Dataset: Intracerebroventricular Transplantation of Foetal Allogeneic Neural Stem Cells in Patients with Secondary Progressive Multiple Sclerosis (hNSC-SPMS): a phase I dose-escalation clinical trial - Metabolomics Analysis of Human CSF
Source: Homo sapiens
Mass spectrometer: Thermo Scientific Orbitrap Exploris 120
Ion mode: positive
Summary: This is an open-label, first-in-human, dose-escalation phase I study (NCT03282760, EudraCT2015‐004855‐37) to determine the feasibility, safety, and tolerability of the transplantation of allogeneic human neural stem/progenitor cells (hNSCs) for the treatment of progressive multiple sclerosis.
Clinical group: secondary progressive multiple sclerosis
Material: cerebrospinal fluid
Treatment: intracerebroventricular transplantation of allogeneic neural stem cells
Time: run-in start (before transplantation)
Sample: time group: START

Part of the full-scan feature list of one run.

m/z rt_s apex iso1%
84.081 230 2.3e5 -
128.951 230 2.2e5 -
131.022 230 2.1e5 -
129.524 230 2.0e5 -
119.517 230 1.9e5 -
222.032 230 1.8e5 -
196.994 230 1.7e5 -
813.685 230 1.5e5 -
123.955 230 5.4e5 -
119.523 230 4.8e5 -
667.177 230 4.1e5 -
166.980 230 3.7e5 -
812.617 230 3.5e5 -
201.991 230 3.0e5 -
762.592 230 3.0e5 -
137.037 230 2.3e5 -
114.516 230 2.2e5 -
478.330 230 2.2e5 -
249.593 230 1.9e5 -
157.006 230 1.4e5 -
296.038 230 5.5e5 -
97.969 230 4.8e5 -
129.536 230 4.1e5 -
259.029 230 3.8e5 -
406.274 230 2.7e5 -
123.523 230 2.4e5 -
67.996 230 2.2e5 -
140.951 230 2.2e5 -
155.987 230 3.6e5 -
119.514 230 3.2e5 -
407.820 230 2.9e5 -
234.634 230 2.4e5 -
184.989 230 1.9e5 -
77.001 231 2.8e5 -
96.004 231 1.9e5 -
117.027 231 1.8e5 -
254.645 231 1.7e5 -
360.319 231 1.5e5 -
105.520 231 7.9e5 -
107.020 231 5.4e5 -
302.916 231 4.7e5 -
555.176 231 3.9e5 -
456.168 231 2.2e5 -
334.047 231 1.9e5 -
91.028 231 1.8e5 -
188.000 231 5.7e5 -
161.494 231 1.7e5 -
536.166 231 1.5e5 -
130.979 231 1.3e5 -
172.006 231 7.4e5 -
173.030 231 5.7e5 -
98.016 231 5.3e5 -
125.530 231 3.1e5 -
111.530 231 2.2e5 -
296.538 231 2.1e5 -
168.999 231 2.0e5 -
702.214 231 1.9e5 -
153.998 231 1.4e5 -
287.980 231 1.3e5 -
105.016 232 3.8e5 -
115.517 232 3.4e5 -
249.939 232 2.8e5 -
107.518 232 2.2e5 -
110.032 232 1.7e5 -
303.904 232 1.7e5 -
562.130 232 1.6e5 -
282.910 232 1.5e5 -
132.975 232 1.5e5 -
535.171 232 1.5e5 -
160.964 232 1.4e5 -
140.068 232 1.4e5 -
119.029 232 6.8e5 -
520.139 232 6.2e5 -
131.035 232 5.5e5 -
143.959 232 2.8e5 -
249.593 232 2.0e5 -
197.001 232 1.7e5 -
261.890 232 1.6e5 -
171.993 232 1.6e5 -
147.970 232 1.4e5 -
327.253 232 1.8e5 -
668.178 232 1.7e5 -
251.935 233 2.4e5 -
69.495 233 2.0e5 -
131.023 233 1.6e5 -
127.972 233 1.5e5 -
105.954 233 1.1e5 -
150.014 233 3.3e5 -
96.515 233 2.3e5 -
150.996 233 2.4e5 -
429.089 233 1.8e5 -
108.015 233 3.1e5 -
160.006 233 1.8e5 -
595.156 233 1.7e5 -
160.973 233 1.4e5 -
610.185 233 1.3e5 -
952.041 234 1.3e5 -
174.953 234 5.8e5 -
318.887 234 5.0e5 -
955.264 234 3.2e5 -
299.062 234 1.5e5 -
213.983 234 1.5e5 -
835.981 234 6.0e5 -
954.904 234 2.2e5 -
890.313 234 2.1e5 -
80.050 234 1.3e5 -
890.446 234 4.4e5 -
954.049 234 3.0e5 -
165.994 234 1.8e5 -
786.806 235 5.6e5 -
119.029 235 4.8e5 -
891.379 235 4.7e5 91
954.121 235 3.5e5 -
131.930 235 1.9e5 -
835.043 235 1.4e5 -
185.983 235 1.3e5 -
786.513 235 1.2e5 -
891.514 235 4.7e5 -
953.978 235 4.4e5 -
954.192 235 4.3e5 -
834.795 235 2.6e5 -
282.910 235 2.1e5 -
101.012 235 1.7e5 -
834.920 235 3.9e5 -
891.848 235 3.2e5 -
835.795 235 3.0e5 -
98.016 235 2.7e5 -
890.714 235 2.4e5 -
169.006 235 1.7e5 -
955.049 235 5.0e5 -
835.107 235 2.4e5 -
891.646 236 5.5e5 -
954.977 236 5.2e5 -
835.919 236 4.0e5 -
835.730 236 3.4e5 -
193.989 236 2.7e5 -
138.480 236 2.6e5 -
948.691 236 1.5e5 -
836.169 236 3.2e5 -
890.379 236 3.0e5 -
953.834 236 2.8e5 -
112.520 236 6.6e5 -
834.731 236 3.1e5 -
98.016 236 2.2e5 -
199.029 236 1.5e5 -
702.214 236 1.4e5 -
611.169 236 1.2e5 -
295.227 236 1.0e5 -
170.488 237 1.2e5 -
119.516 237 1.2e5 -
158.096 237 1.1e5 -
955.120 237 2.6e5 -
103.956 237 1.5e5 -
80.050 237 1.3e5 -
536.166 237 1.1e5 -
114.518 237 1.1e5 -
169.960 237 1.0e5 -
669.175 237 9.6e4 -
836.044 237 3.7e5 -
954.335 237 2.7e5 -
786.924 237 1.7e5 -
91.009 237 1.5e5 -
182.962 237 1.2e5 -
147.984 237 1.1e5 -
786.749 237 2.0e5 -
785.807 237 1.8e5 -
140.068 237 1.4e5 -
668.178 238 1.8e5 -
359.819 238 1.2e5 -
161.970 238 1.0e5 -
885.909 238 1.4e5 -
249.593 238 1.2e5 -
300.555 238 1.0e5 -
103.009 238 1.0e5 -
249.957 238 9.7e4 -
128.951 238 9.2e4 -
391.091 238 8.8e4 -
575.106 238 8.7e4 -
213.076 238 7.8e4 -
166.991 239 1.0e5 -
955.262 239 2.9e5 -
891.447 239 1.6e5 -
123.040 239 1.0e5 -
125.536 239 1.0e5 -
160.006 239 8.7e4 -
125.954 239 8.5e4 -
224.992 239 7.6e4 -
119.029 239 2.7e5 -
890.582 239 2.2e5 -
120.526 239 9.7e4 -
338.342 239 8.9e4 -
110.542 239 8.9e4 -
132.035 240 8.3e4 -
741.196 240 8.3e4 -
113.528 240 7.8e4 -
102.010 240 1.3e5 -
131.023 240 9.8e4 -
955.549 240 1.4e5 -
132.976 240 6.9e4 -
234.634 240 1.0e5 -
